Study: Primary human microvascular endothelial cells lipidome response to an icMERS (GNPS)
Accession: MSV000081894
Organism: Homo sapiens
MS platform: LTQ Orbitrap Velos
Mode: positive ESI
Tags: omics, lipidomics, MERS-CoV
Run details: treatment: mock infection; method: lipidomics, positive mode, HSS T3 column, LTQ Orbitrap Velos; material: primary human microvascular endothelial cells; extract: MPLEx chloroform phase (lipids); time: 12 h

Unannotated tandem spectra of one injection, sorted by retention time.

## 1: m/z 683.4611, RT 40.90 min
m/z=255.237 | abundance=3;
m/z=291.217 | abundance=3;
m/z=309.278 | abundance=8;
m/z=355.116 | abundance=4;
m/z=381.247 | abundance=3;
m/z=410.366 | abundance=3;
m/z=429.085 | abundance=6;
m/z=498.508 | abundance=3;
m/z=559.575 | abundance=3;
m/z=595.417 | abundance=2;
m/z=620.599 | abundance=3;
m/z=623.033 | abundance=3;
m/z=623.830 | abundance=4;
m/z=624.511 | abundance=56;
m/z=625.561 | abundance=8;
m/z=638.479 | abundance=4;
m/z=666.197 | abundance=100;
m/z=666.926 | abundance=4

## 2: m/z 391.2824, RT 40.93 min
m/z=71.089 | abundance=12;
m/z=113.095 | abundance=31;
m/z=123.045 | abundance=2;
m/z=148.997 | abundance=100;
m/z=166.968 | abundance=22;
m/z=261.039 | abundance=19;
m/z=279.127 | abundance=93;
m/z=333.268 | abundance=2;
m/z=335.249 | abundance=6;
m/z=363.183 | abundance=4;
m/z=373.239 | abundance=20

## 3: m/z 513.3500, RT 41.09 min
m/z=401.222 | abundance=11;
m/z=457.285 | abundance=100;
m/z=513.347 | abundance=37

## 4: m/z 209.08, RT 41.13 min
m/z=149.059 | abundance=100;
m/z=163.064 | abundance=4;
m/z=167.060 | abundance=47;
m/z=191.035 | abundance=86

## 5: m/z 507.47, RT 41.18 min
m/z=151.082 | abundance=4;
m/z=193.170 | abundance=3;
m/z=461.484 | abundance=3;
m/z=471.451 | abundance=12;
m/z=489.485 | abundance=100;
m/z=490.508 | abundance=3

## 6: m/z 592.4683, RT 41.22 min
m/z=104.107 | abundance=100;
m/z=124.999 | abundance=4;
m/z=184.073 | abundance=21;
m/z=592.469 | abundance=61

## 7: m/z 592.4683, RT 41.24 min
m/z=168.194 | abundance=5;
m/z=184.180 | abundance=15;
m/z=280.290 | abundance=7;
m/z=308.236 | abundance=8;
m/z=324.232 | abundance=10;
m/z=459.336 | abundance=5;
m/z=480.521 | abundance=10;
m/z=515.373 | abundance=13;
m/z=518.598 | abundance=7;
m/z=529.469 | abundance=6;
m/z=531.433 | abundance=39;
m/z=532.472 | abundance=21;
m/z=533.548 | abundance=14;
m/z=534.572 | abundance=18;
m/z=536.443 | abundance=16;
m/z=557.410 | abundance=6;
m/z=574.478 | abundance=100;
m/z=575.354 | abundance=56

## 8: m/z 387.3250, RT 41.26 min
m/z=135.150 | abundance=3;
m/z=149.109 | abundance=5;
m/z=173.147 | abundance=11;
m/z=177.124 | abundance=2;
m/z=187.117 | abundance=3;
m/z=191.158 | abundance=3;
m/z=201.134 | abundance=100;
m/z=202.187 | abundance=4;
m/z=217.181 | abundance=8;
m/z=219.152 | abundance=9;
m/z=243.183 | abundance=17;
m/z=247.313 | abundance=3;
m/z=261.279 | abundance=4;
m/z=275.177 | abundance=2;
m/z=323.294 | abundance=3;
m/z=331.218 | abundance=12;
m/z=369.424 | abundance=16;
m/z=370.311 | abundance=5

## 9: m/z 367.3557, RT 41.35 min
m/z=181.208 | abundance=3;
m/z=185.146 | abundance=4;
m/z=213.167 | abundance=8;
m/z=227.199 | abundance=6;
m/z=241.226 | abundance=8;
m/z=255.201 | abundance=12;
m/z=268.329 | abundance=3;
m/z=269.236 | abundance=13;
m/z=283.263 | abundance=11;
m/z=293.340 | abundance=3;
m/z=297.230 | abundance=9;
m/z=307.263 | abundance=5;
m/z=309.230 | abundance=7;
m/z=311.275 | abundance=21;
m/z=317.371 | abundance=3;
m/z=331.314 | abundance=13;
m/z=335.293 | abundance=3;
m/z=349.315 | abundance=100

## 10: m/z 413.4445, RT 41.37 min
m/z=203.095 | abundance=18;
m/z=231.074 | abundance=12;
m/z=245.139 | abundance=24;
m/z=255.266 | abundance=17;
m/z=267.188 | abundance=12;
m/z=269.194 | abundance=22;
m/z=283.181 | abundance=23;
m/z=287.240 | abundance=14;
m/z=301.242 | abundance=50;
m/z=313.139 | abundance=15;
m/z=325.332 | abundance=15;
m/z=353.340 | abundance=20;
m/z=356.826 | abundance=13;
m/z=357.437 | abundance=17;
m/z=366.404 | abundance=69;
m/z=367.434 | abundance=34;
m/z=395.387 | abundance=100;
m/z=396.456 | abundance=59

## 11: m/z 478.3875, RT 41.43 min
m/z=433.324 | abundance=100;
m/z=460.456 | abundance=17;
m/z=461.394 | abundance=6

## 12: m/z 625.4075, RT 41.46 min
m/z=171.055 | abundance=2;
m/z=201.080 | abundance=5;
m/z=231.140 | abundance=3;
m/z=251.052 | abundance=11;
m/z=265.220 | abundance=2;
m/z=269.187 | abundance=3;
m/z=339.294 | abundance=23;
m/z=341.230 | abundance=9;
m/z=411.290 | abundance=7;
m/z=503.368 | abundance=8;
m/z=515.363 | abundance=29;
m/z=517.432 | abundance=40;
m/z=533.343 | abundance=47;
m/z=568.439 | abundance=4;
m/z=569.342 | abundance=19;
m/z=606.774 | abundance=6;
m/z=607.449 | abundance=100;
m/z=608.439 | abundance=4

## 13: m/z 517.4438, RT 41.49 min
m/z=363.320 | abundance=15;
m/z=405.354 | abundance=100;
m/z=445.414 | abundance=4;
m/z=502.421 | abundance=12

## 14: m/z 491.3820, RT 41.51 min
m/z=109.128 | abundance=3;
m/z=123.115 | abundance=7;
m/z=179.174 | abundance=3;
m/z=309.281 | abundance=3;
m/z=379.307 | abundance=3;
m/z=417.455 | abundance=5;
m/z=431.455 | abundance=11;
m/z=433.400 | abundance=20;
m/z=434.457 | abundance=3;
m/z=435.286 | abundance=17;
m/z=445.507 | abundance=5;
m/z=446.362 | abundance=3;
m/z=447.406 | abundance=4;
m/z=449.476 | abundance=4;
m/z=455.527 | abundance=10;
m/z=463.489 | abundance=3;
m/z=473.442 | abundance=100;
m/z=474.390 | abundance=8

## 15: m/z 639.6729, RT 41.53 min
m/z=283.328 | abundance=11;
m/z=314.345 | abundance=57;
m/z=326.325 | abundance=32;
m/z=353.386 | abundance=15;
m/z=358.379 | abundance=10;
m/z=376.171 | abundance=10;
m/z=400.934 | abundance=9;
m/z=551.520 | abundance=11;
m/z=565.405 | abundance=9;
m/z=576.638 | abundance=16;
m/z=579.459 | abundance=16;
m/z=581.327 | abundance=81;
m/z=583.256 | abundance=100;
m/z=584.339 | abundance=44;
m/z=604.510 | abundance=10;
m/z=611.645 | abundance=12;
m/z=621.531 | abundance=65;
m/z=622.569 | abundance=54

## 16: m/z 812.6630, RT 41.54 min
m/z=120.966 | abundance=4;
m/z=184.073 | abundance=16;
m/z=207.998 | abundance=24;
m/z=319.144 | abundance=6;
m/z=326.341 | abundance=97;
m/z=341.304 | abundance=2;
m/z=375.207 | abundance=100;
m/z=431.270 | abundance=84;
m/z=487.332 | abundance=25;
m/z=605.549 | abundance=8;
m/z=627.531 | abundance=8

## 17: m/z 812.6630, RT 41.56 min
m/z=326.380 | abundance=44;
m/z=375.253 | abundance=2;
m/z=431.280 | abundance=13;
m/z=487.340 | abundance=100;
m/z=488.013 | abundance=2;
m/z=627.590 | abundance=23;
m/z=725.620 | abundance=2

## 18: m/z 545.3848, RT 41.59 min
m/z=233.154 | abundance=9;
m/z=306.263 | abundance=12;
m/z=307.133 | abundance=11;
m/z=403.296 | abundance=8;
m/z=432.360 | abundance=10;
m/z=433.262 | abundance=17;
m/z=459.366 | abundance=11;
m/z=485.467 | abundance=16;
m/z=487.558 | abundance=21;
m/z=489.303 | abundance=90;
m/z=499.535 | abundance=10;
m/z=500.430 | abundance=8;
m/z=501.473 | abundance=7;
m/z=502.375 | abundance=16;
m/z=509.450 | abundance=7;
m/z=526.529 | abundance=8;
m/z=527.500 | abundance=100;
m/z=528.557 | abundance=18

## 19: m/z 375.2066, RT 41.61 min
m/z=123.129 | abundance=2;
m/z=135.075 | abundance=2;
m/z=149.148 | abundance=2;
m/z=207.234 | abundance=2;
m/z=263.191 | abundance=2;
m/z=319.160 | abundance=100;
m/z=320.149 | abundance=12;
m/z=357.388 | abundance=8;
m/z=358.345 | abundance=3

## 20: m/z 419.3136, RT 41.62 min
m/z=97.101 | abundance=7;
m/z=109.101 | abundance=20;
m/z=111.116 | abundance=5;
m/z=111.847 | abundance=4;
m/z=123.081 | abundance=7;
m/z=123.117 | abundance=19;
m/z=137.132 | abundance=8;
m/z=149.023 | abundance=59;
m/z=149.059 | abundance=100;
m/z=150.063 | abundance=6;
m/z=151.147 | abundance=7;
m/z=262.280 | abundance=5;
m/z=401.332 | abundance=5

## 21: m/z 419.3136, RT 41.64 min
m/z=113.120 | abundance=6;
m/z=127.101 | abundance=49;
m/z=141.173 | abundance=10;
m/z=149.042 | abundance=38;
m/z=165.173 | abundance=3;
m/z=233.293 | abundance=2;
m/z=261.083 | abundance=14;
m/z=265.226 | abundance=3;
m/z=275.186 | abundance=100;
m/z=279.273 | abundance=5;
m/z=289.158 | abundance=14;
m/z=293.228 | abundance=16;
m/z=307.307 | abundance=4;
m/z=321.212 | abundance=3;
m/z=363.197 | abundance=12;
m/z=400.758 | abundance=4;
m/z=401.425 | abundance=40;
m/z=402.318 | abundance=4

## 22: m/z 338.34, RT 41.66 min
m/z=109.065 | abundance=1;
m/z=111.143 | abundance=2;
m/z=142.172 | abundance=1;
m/z=149.123 | abundance=1;
m/z=156.166 | abundance=1;
m/z=170.185 | abundance=2;
m/z=184.163 | abundance=2;
m/z=198.207 | abundance=3;
m/z=212.242 | abundance=5;
m/z=226.235 | abundance=4;
m/z=240.187 | abundance=4;
m/z=254.220 | abundance=4;
m/z=282.251 | abundance=4;
m/z=296.367 | abundance=1;
m/z=303.292 | abundance=25;
m/z=320.285 | abundance=5;
m/z=321.277 | abundance=49;
m/z=338.337 | abundance=100

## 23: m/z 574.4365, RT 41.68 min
m/z=420.492 | abundance=22;
m/z=461.460 | abundance=10;
m/z=462.381 | abundance=10;
m/z=476.436 | abundance=8;
m/z=487.443 | abundance=25;
m/z=501.525 | abundance=7;
m/z=511.520 | abundance=11;
m/z=515.459 | abundance=9;
m/z=516.536 | abundance=17;
m/z=517.514 | abundance=8;
m/z=518.379 | abundance=61;
m/z=529.496 | abundance=13;
m/z=530.595 | abundance=6;
m/z=538.862 | abundance=15;
m/z=539.617 | abundance=12;
m/z=555.850 | abundance=18;
m/z=556.498 | abundance=100;
m/z=557.532 | abundance=48

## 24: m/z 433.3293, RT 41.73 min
m/z=127.104 | abundance=56;
m/z=141.135 | abundance=62;
m/z=149.043 | abundance=16;
m/z=195.091 | abundance=2;
m/z=275.092 | abundance=100;
m/z=275.713 | abundance=3;
m/z=289.117 | abundance=80;
m/z=293.162 | abundance=19;
m/z=307.177 | abundance=21;
m/z=415.445 | abundance=8

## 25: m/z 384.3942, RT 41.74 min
m/z=110.994 | abundance=3;
m/z=127.969 | abundance=4;
m/z=158.080 | abundance=3;
m/z=198.910 | abundance=3;
m/z=236.020 | abundance=4;
m/z=243.747 | abundance=3;
m/z=244.998 | abundance=3;
m/z=272.294 | abundance=6;
m/z=310.309 | abundance=39;
m/z=323.330 | abundance=30;
m/z=324.362 | abundance=12;
m/z=342.372 | abundance=5;
m/z=366.372 | abundance=100;
m/z=370.858 | abundance=3

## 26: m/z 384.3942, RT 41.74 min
m/z=310.370 | abundance=8;
m/z=366.407 | abundance=100;
m/z=367.319 | abundance=7

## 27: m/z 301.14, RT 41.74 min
m/z=107.973 | abundance=1;
m/z=135.079 | abundance=1;
m/z=173.983 | abundance=1;
m/z=240.233 | abundance=3;
m/z=245.078 | abundance=2;
m/z=282.314 | abundance=2;
m/z=296.121 | abundance=1;
m/z=301.140 | abundance=100

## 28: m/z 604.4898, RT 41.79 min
m/z=227.148 | abundance=6;
m/z=247.205 | abundance=7;
m/z=265.192 | abundance=40;
m/z=266.268 | abundance=12;
m/z=267.221 | abundance=19;
m/z=321.375 | abundance=8;
m/z=339.343 | abundance=6;
m/z=492.318 | abundance=9;
m/z=531.567 | abundance=7;
m/z=544.632 | abundance=7;
m/z=546.474 | abundance=16;
m/z=548.552 | abundance=12;
m/z=549.355 | abundance=22;
m/z=559.411 | abundance=100;
m/z=569.337 | abundance=8;
m/z=586.500 | abundance=37;
m/z=587.444 | abundance=27;
m/z=592.790 | abundance=17

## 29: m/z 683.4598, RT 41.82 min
m/z=264.315 | abundance=12;
m/z=314.322 | abundance=10;
m/z=370.352 | abundance=43;
m/z=371.240 | abundance=5;
m/z=477.539 | abundance=5;
m/z=502.717 | abundance=7;
m/z=520.626 | abundance=4;
m/z=559.756 | abundance=5;
m/z=563.495 | abundance=4;
m/z=571.505 | abundance=7;
m/z=620.763 | abundance=5;
m/z=623.619 | abundance=6;
m/z=627.521 | abundance=5;
m/z=637.726 | abundance=4;
m/z=648.492 | abundance=7;
m/z=651.518 | abundance=4;
m/z=665.447 | abundance=38;
m/z=666.336 | abundance=100

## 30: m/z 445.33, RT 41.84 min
m/z=97.101 | abundance=3;
m/z=109.101 | abundance=3;
m/z=123.116 | abundance=2;
m/z=132.138 | abundance=100;
m/z=139.148 | abundance=4;
m/z=149.023 | abundance=24;
m/z=149.059 | abundance=6;
m/z=193.085 | abundance=13;
m/z=314.341 | abundance=41;
m/z=333.275 | abundance=6;
m/z=377.318 | abundance=6;
m/z=389.190 | abundance=3;
m/z=427.356 | abundance=5
